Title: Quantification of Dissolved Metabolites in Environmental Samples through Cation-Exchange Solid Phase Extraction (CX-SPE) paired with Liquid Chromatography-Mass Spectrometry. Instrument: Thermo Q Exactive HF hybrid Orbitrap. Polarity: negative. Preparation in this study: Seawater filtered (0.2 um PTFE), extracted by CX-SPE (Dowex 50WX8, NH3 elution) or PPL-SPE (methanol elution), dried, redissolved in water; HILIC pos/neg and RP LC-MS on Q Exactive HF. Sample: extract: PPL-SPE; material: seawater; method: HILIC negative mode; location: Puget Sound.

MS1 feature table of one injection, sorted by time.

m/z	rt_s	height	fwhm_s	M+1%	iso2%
374.869	477	7.3e4	8	-	-
307.678	477	7.2e4	15	-	-
324.837	477	5.8e4	8	-	-
393.913	477	5.1e4	9	-	-
383.135	477	5.1e4	5	-	-
180.841	477	1.8e5	12	-	-
178.844	477	1.7e5	12	-	-
120.908	477	9.4e4	14	-	-
390.822	477	9.0e4	12	-	-
205.900	477	6.3e4	8	-	-
367.104	477	6.2e4	11	-	-
337.094	477	5.9e4	8	-	-
395.135	477	4.1e4	9	-	-
61.115	478	2.1e5	12	-	-
158.844	479	2.1e5	12	-	-
169.849	479	1.2e5	19	-	-
176.904	479	8.0e4	15	-	-
211.279	479	6.1e4	46	-	-
351.109	479	4.8e4	10	-	-
168.058	480	1.5e5	181	-	-
80.902	480	1.4e5	12	-	-
78.904	480	1.1e5	8	-	-
118.910	480	1.0e5	12	-	-
174.906	480	1.0e5	12	-	-
94.962	480	5.0e4	45	-	-
256.086	481	3.4e5	109	-	-
173.083	481	3.3e5	4	-	-
108.019	481	3.3e5	6	-	-
179.057	481	3.2e5	7	-	-
90.009	481	3.2e5	5	-	-
202.073	481	3.1e5	5	-	-
222.765	481	2.7e5	18	-	-
160.062	481	2.5e5	6	-	-
135.067	481	2.5e5	8	-	-
172.062	481	2.3e5	4	-	-
102.055	481	1.7e5	188	-	-
216.089	481	1.7e5	6	-	-
224.763	481	1.7e5	17	-	-
135.055	481	1.5e5	6	-	-
210.078	481	1.4e5	13	-	-
119.024	481	1.4e5	5	-	-
161.046	481	1.2e5	6	-	-
133.040	481	1.1e5	16	-	-
269.961	481	1.1e5	16	-	-
220.766	481	1.1e5	17	-	-
204.089	481	1.0e5	6	-	-
158.072	481	1.0e5	11	-	-
167.851	481	9.8e4	19	-	-
138.030	481	8.8e4	15	-	-
211.073	481	8.7e4	12	-	-
215.009	481	8.7e4	21	-	-
137.046	481	6.9e4	9	-	-
178.054	481	6.8e4	6	-	-
166.957	481	6.8e4	114	-	-
101.034	481	4.6e4	25	-	-
61.017	482	2.8e5	6	-	-
80.954	482	5.9e4	4	-	-
78.905	483	7.7e4	4	-	-
65.997	484	2.6e5	6	-	-
96.911	484	8.3e4	16	-	-
94.913	484	8.2e4	15	-	-
212.017	484	7.6e4	82	-	-
169.053	484	5.5e4	39	-	-
166.014	484	4.0e4	31	-	-
256.879	485	1.0e5	19	-	-
61.998	485	7.9e4	24	-	-
281.249	485	7.7e4	24	-	-
63.999	485	6.5e4	62	-	-
100.052	485	4.8e4	4	-	-
157.011	485	4.5e4	38	-	-
189.066	485	4.1e4	15	-	-
214.080	486	2.5e5	92	-	-
79.956	486	2.4e5	56	-	-
201.113	486	1.0e5	10	-	-
334.857	486	6.4e4	3	-	-
259.732	487	5.9e4	8	-	-
257.734	488	7.9e4	6	-	-
61.115	490	1.6e5	11	-	-
94.997	490	5.0e4	41	-	-
313.130	490	4.7e4	6	-	-
196.074	490	4.0e4	12	-	-
156.066	490	4.0e4	19	-	-
107.043	491	3.4e5	24	-	-
178.815	491	6.2e4	14	-	-
84.044	491	4.4e4	34	-	-
122.071	491	4.3e4	19	-	-
61.017	492	1.1e5	8	-	-
76.987	492	9.5e4	6	-	-
176.057	492	5.1e4	17	-	-
142.040	492	5.0e4	20	-	-
199.073	492	4.6e4	17	-	-
126.030	492	4.2e4	52	-	-
230.105	492	4.1e4	35	-	-
378.145	493	4.6e4	21	-	-
272.019	494	1.1e5	44	-	-
381.204	494	7.0e4	29	-	-
239.093	494	5.1e4	53	-	-
118.050	494	4.8e4	40	-	-
108.995	494	4.3e4	44	-	-
322.839	495	4.6e4	6	-	-
